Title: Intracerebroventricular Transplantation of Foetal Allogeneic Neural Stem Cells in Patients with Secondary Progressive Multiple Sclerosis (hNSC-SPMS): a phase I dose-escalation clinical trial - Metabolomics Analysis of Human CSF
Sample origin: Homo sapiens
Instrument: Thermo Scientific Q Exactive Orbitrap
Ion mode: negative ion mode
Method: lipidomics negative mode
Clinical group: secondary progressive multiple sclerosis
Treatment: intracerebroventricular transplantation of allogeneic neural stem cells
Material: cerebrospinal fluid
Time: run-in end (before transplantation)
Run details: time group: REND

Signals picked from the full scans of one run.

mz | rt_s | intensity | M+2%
209.093 | 274 | 7.4e3 | -
155.070 | 274 | 6.3e3 | -
357.142 | 275 | 1.2e4 | -
162.842 | 275 | 9.6e3 | -
647.130 | 275 | 9.5e3 | -
219.175 | 275 | 7.6e3 | -
659.324 | 275 | 1.0e4 | -
205.997 | 275 | 8.2e3 | -
743.381 | 275 | 8.0e3 | -
213.124 | 275 | 7.2e3 | -
414.159 | 275 | 1.5e4 | -
201.113 | 275 | 1.0e4 | -
695.301 | 275 | 9.3e3 | -
859.707 | 275 | 8.7e3 | -
194.981 | 275 | 7.9e3 | -
218.043 | 275 | 7.2e3 | -
195.077 | 275 | 6.5e3 | -
582.379 | 276 | 9.1e3 | -
773.635 | 276 | 8.6e3 | -
126.055 | 276 | 8.1e3 | -
295.228 | 276 | 8.0e3 | -
231.143 | 276 | 7.6e3 | -
431.033 | 276 | 7.1e3 | -
144.869 | 276 | 6.4e3 | -
477.214 | 276 | 3.3e4 | -
197.807 | 276 | 1.0e4 | -
215.129 | 276 | 9.8e3 | -
255.822 | 276 | 9.0e3 | -
213.113 | 276 | 7.7e3 | -
160.097 | 276 | 7.5e3 | -
216.880 | 276 | 7.4e3 | -
361.990 | 276 | 6.7e3 | -
202.098 | 276 | 6.7e3 | -
453.169 | 277 | 4.3e4 | -
422.191 | 277 | 3.2e4 | -
307.195 | 277 | 1.1e4 | -
241.119 | 277 | 8.3e3 | -
367.359 | 277 | 9.3e3 | -
219.845 | 277 | 9.0e3 | -
388.177 | 277 | 7.7e3 | -
146.866 | 277 | 7.3e3 | -
594.376 | 278 | 1.3e4 | -
762.395 | 278 | 8.3e3 | -
689.582 | 278 | 7.1e3 | -
385.173 | 278 | 8.3e3 | -
574.110 | 278 | 6.9e3 | -
243.180 | 279 | 8.6e3 | -
134.893 | 279 | 6.2e3 | -
301.145 | 279 | 6.4e4 | -
171.077 | 279 | 8.7e3 | -
214.189 | 279 | 8.5e3 | -
239.159 | 279 | 1.2e4 | -
236.985 | 279 | 1.2e4 | -
596.101 | 279 | 8.9e3 | -
186.924 | 280 | 7.3e3 | -
173.989 | 280 | 6.3e3 | -
376.186 | 280 | 1.8e4 | -
223.377 | 280 | 1.1e4 | -
535.410 | 280 | 1.1e4 | -
283.228 | 280 | 8.5e3 | -
383.229 | 280 | 6.4e3 | -
359.150 | 281 | 1.3e4 | -
161.913 | 281 | 9.2e3 | -
473.218 | 281 | 8.2e3 | -
283.192 | 281 | 6.6e3 | -
162.965 | 281 | 2.4e4 | -
152.936 | 281 | 1.7e4 | -
225.150 | 281 | 8.6e3 | -
195.933 | 282 | 2.6e4 | -
178.942 | 282 | 2.1e4 | -
320.955 | 282 | 2.1e4 | -
205.961 | 282 | 1.9e4 | -
192.994 | 282 | 1.6e4 | -
168.913 | 282 | 1.3e4 | -
306.939 | 282 | 1.0e4 | -
170.910 | 282 | 9.9e3 | -
197.930 | 282 | 9.6e3 | -
322.952 | 282 | 9.4e3 | -
316.967 | 282 | 9.0e3 | -
306.975 | 282 | 8.3e3 | -
127.086 | 282 | 7.7e3 | -
673.099 | 282 | 7.4e3 | -
145.086 | 282 | 6.5e3 | -
176.980 | 282 | 8.1e4 | 45
192.958 | 282 | 8.0e4 | -
204.000 | 282 | 6.0e4 | -
330.984 | 282 | 2.7e4 | -
360.977 | 282 | 2.5e4 | -
194.955 | 282 | 2.5e4 | -
334.971 | 282 | 2.1e4 | -
315.007 | 282 | 2.0e4 | -
524.112 | 282 | 1.5e4 | -
361.990 | 282 | 1.3e4 | -
347.974 | 282 | 1.3e4 | -
165.837 | 282 | 1.2e4 | -
164.962 | 282 | 1.2e4 | -
336.968 | 282 | 1.0e4 | -
205.997 | 282 | 9.3e3 | -
191.858 | 282 | 7.4e3 | -
345.000 | 282 | 7.4e4 | 18
